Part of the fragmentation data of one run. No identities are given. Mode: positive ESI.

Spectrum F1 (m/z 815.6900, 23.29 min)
strong (>30%): 184.0806 185.0913
medium (5-30%): 797.8230 186.0714
weak (<5%): 796.9177

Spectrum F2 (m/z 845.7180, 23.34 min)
strong (>30%): 836.5349 837.3748 816.0699 630.8205 816.8159
medium (5-30%): 531.0953 530.1769 184.0803 827.9794 631.8394 786.8231 754.0002 807.0229 662.7673 521.1194 656.8346 809.9158 522.2870 715.5928
weak (<5%): 661.3710 543.5482 827.3181

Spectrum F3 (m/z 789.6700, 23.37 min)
strong (>30%): 184.0724
medium (5-30%): 185.0569 771.7136 770.7327
weak (<5%): 186.0450

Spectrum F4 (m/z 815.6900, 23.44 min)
strong (>30%): 184.0737
medium (5-30%): 797.7709 185.0863 186.1070

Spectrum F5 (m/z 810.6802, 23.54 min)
strong (>30%): 184.0729 627.5869
medium (5-30%): 628.5920 751.5786 752.5856 146.9815 185.0765 626.5815
weak (<5%): 124.9996

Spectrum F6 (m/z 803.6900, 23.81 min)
strong (>30%): 184.0856
medium (5-30%): 185.0756 784.7803 785.8043
weak (<5%): 186.0819

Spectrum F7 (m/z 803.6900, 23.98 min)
strong (>30%): 184.0468
medium (5-30%): 803.7020 185.0575 785.7547 784.7798
weak (<5%): 186.0713

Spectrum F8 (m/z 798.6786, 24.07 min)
strong (>30%): 184.0731
medium (5-30%): 264.2677 185.0763
weak (<5%): 250.2547 282.2777 124.9995

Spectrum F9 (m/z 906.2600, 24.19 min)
strong (>30%): 184.0730 355.0694 429.0878 221.0840 341.0172
medium (5-30%): 359.0277 281.0504 299.0612 149.0446 225.0426 415.0358 185.0766 239.0945 400.9844 285.0091
weak (<5%): 207.0320 295.1023 147.0652 489.0547 266.9987 475.0020 418.9951

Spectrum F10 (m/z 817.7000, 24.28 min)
strong (>30%): 184.0721
medium (5-30%): 799.7957 185.0577 186.0549

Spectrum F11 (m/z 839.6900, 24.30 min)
strong (>30%): 780.6127 656.6216 655.6177 779.6102
medium (5-30%): 839.6877 654.6144 146.9816

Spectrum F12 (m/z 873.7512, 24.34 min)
strong (>30%): 855.8781 837.8276 856.7875
medium (5-30%): 855.2089 690.1057 813.9787 844.0491 635.5534 838.7252 690.7532 814.8013 815.7480 590.4930 844.8066 599.6354 839.5630 785.8018 615.5459 711.4647 828.8406 632.7425 799.6304

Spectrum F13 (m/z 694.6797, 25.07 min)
strong (>30%): 311.2935 309.2778
medium (5-30%): 676.6550
weak (<5%): 310.3057 290.2836 308.2946 326.3015 450.4304 280.2624 344.3133 97.0644 123.0814 368.3854 184.0734 385.3829 121.1021

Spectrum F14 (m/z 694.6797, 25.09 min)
strong (>30%): 676.7407 311.3401 309.3044 677.6544
medium (5-30%): 636.4877 635.4221 686.2554 634.5164 659.6282 339.3670 658.6547
weak (<5%): 564.6580 651.4111 581.4453 606.5721 607.4811 310.3273 649.6429 423.3501 621.4723 610.3222 637.4575

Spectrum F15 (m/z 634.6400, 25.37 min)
strong (>30%): 265.2713 264.2681
medium (5-30%): 266.2758 283.2820 282.2787 616.6365 253.2717 252.2684 368.3881 284.2849
weak (<5%): 634.6436 254.2748 369.3912

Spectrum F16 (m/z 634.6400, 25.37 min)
strong (>30%): 616.6578 615.6725 265.2598 264.3288
medium (5-30%): 266.2479 604.6674 603.6646
weak (<5%): 283.3100 369.4085 282.3138 368.4025 284.3117 617.3759

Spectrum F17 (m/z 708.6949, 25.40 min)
strong (>30%): 650.6634 690.6369 663.5177 691.5571 632.6917
medium (5-30%): 648.5151 662.5198 672.4096 673.5331 578.3590 411.2925 311.3494 652.2451 325.3672 664.7612 634.1467 251.2881 651.2751 681.6971 587.2960
weak (<5%): 674.4793 594.6071

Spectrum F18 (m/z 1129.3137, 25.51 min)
strong (>30%): 221.0840 149.0445 355.0692 281.0503 341.0169 225.0424 359.0273 299.0612 285.0085 357.0679
medium (5-30%): 356.0687 342.0181 239.0941 282.0508 222.0841 415.0356 147.0653 300.0609 266.9982 283.0482 360.0287 343.0161

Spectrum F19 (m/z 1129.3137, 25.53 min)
strong (>30%): 221.0838 355.0692 281.0504 149.0445 225.0424 341.0171 299.0607 359.0277 285.0088 356.0703 342.0170 239.0941
medium (5-30%): 360.0290 415.0352 282.0509 400.9817 266.9986 300.0614 222.0839 429.0881 207.0324 147.0651

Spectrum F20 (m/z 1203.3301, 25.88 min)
strong (>30%): 221.0840 149.0445 281.0502 355.0692 225.0424 341.0168 299.0610 359.0281 239.0944 285.0090 356.0699
medium (5-30%): 415.0360 360.0276 282.0508 342.0167 222.0840 147.0656 400.9824 266.9976 344.9759 300.0611 207.0314

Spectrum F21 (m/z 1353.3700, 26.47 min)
strong (>30%): 355.1165 429.0939 430.1270 356.0789 431.1552 357.1084 504.1448 503.1171 341.0114 505.1680
medium (5-30%): 1336.2367 281.1389 342.1074 325.0622 432.1945 358.0797 506.1164 282.0636 343.1261 326.9240 1334.9784 577.2178

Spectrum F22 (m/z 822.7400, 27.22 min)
strong (>30%): 522.5302 523.5182 549.5414 551.5244 550.5479 548.5543 805.8018 577.5581 576.5790 521.5372
medium (5-30%): 579.5643 605.6051 524.5588 578.6022 525.5081 547.5070 604.5687 575.5784 804.9910
weak (<5%): 787.8741 822.7357 603.6461

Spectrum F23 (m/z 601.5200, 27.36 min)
strong (>30%): 319.3195 263.3053 265.3145 320.2958 339.3469
medium (5-30%): 527.5452 545.5821 245.2777 337.3427 321.3362 544.5540 264.2814 526.5189 149.1703 509.5591 247.2908 135.1399 175.2024 338.3497 583.5640 301.2999 582.5812

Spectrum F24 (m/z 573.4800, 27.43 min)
strong (>30%): 317.2995 313.3289 337.3164
medium (5-30%): 319.3139 311.3268 261.2762 517.5609 499.5320 243.2348 237.2709 299.2621 339.3172 263.2450 333.3058 239.2657 481.4775 173.1693 555.4569 161.1820 245.2691 163.1850 147.1359

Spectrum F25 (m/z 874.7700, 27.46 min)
strong (>30%): 857.9105
medium (5-30%): 601.6260 577.6397 600.6363 576.6478 856.9188 575.6213 578.6241 579.6357 839.8947 574.6161 599.6885 603.6128
weak (<5%): 602.5969 573.5920

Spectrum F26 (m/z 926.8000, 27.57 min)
strong (>30%): 909.8720 908.9491
medium (5-30%): 652.6456 576.5788 653.6095 628.6182 577.5782 627.6111 626.5863 575.5881 651.6282 629.6174 578.5652 604.5906 603.5898 602.5737
weak (<5%): 908.3337 891.8821 625.6063 890.8833 579.5809 605.5950

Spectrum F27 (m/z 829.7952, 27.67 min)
strong (>30%): 570.5456 523.4716
medium (5-30%): 225.2210 272.2952 95.0851
weak (<5%): 109.1009 123.1161 135.1177 768.0569 97.1008 371.0275

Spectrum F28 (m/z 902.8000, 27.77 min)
strong (>30%): 602.6157 603.5817 885.8780 604.5631 884.9251 601.6317
medium (5-30%): 605.5627 867.9553
weak (<5%): 866.9254

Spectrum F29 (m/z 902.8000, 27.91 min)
strong (>30%): 885.9517 603.6433 602.6484
medium (5-30%): 604.6531 601.6287 605.6505 884.9529 600.6361 867.9929 628.6688 629.7053 578.6490 579.6458
weak (<5%): 577.6359 599.6356 606.6974 607.6766 627.6630

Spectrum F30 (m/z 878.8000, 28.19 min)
strong (>30%): 578.6445 604.6434 579.4965 577.7702 605.5722
medium (5-30%): 603.6755 861.8553 860.8521

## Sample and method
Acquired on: LTQ Velos ETD
Preparation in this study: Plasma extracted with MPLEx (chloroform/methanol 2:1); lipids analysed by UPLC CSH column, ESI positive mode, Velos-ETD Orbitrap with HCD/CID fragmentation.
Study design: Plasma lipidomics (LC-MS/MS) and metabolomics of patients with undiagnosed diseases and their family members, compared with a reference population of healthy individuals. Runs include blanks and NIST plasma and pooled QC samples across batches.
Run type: pooled QC
Method: LC-MS/MS lipidomics, positive mode
Data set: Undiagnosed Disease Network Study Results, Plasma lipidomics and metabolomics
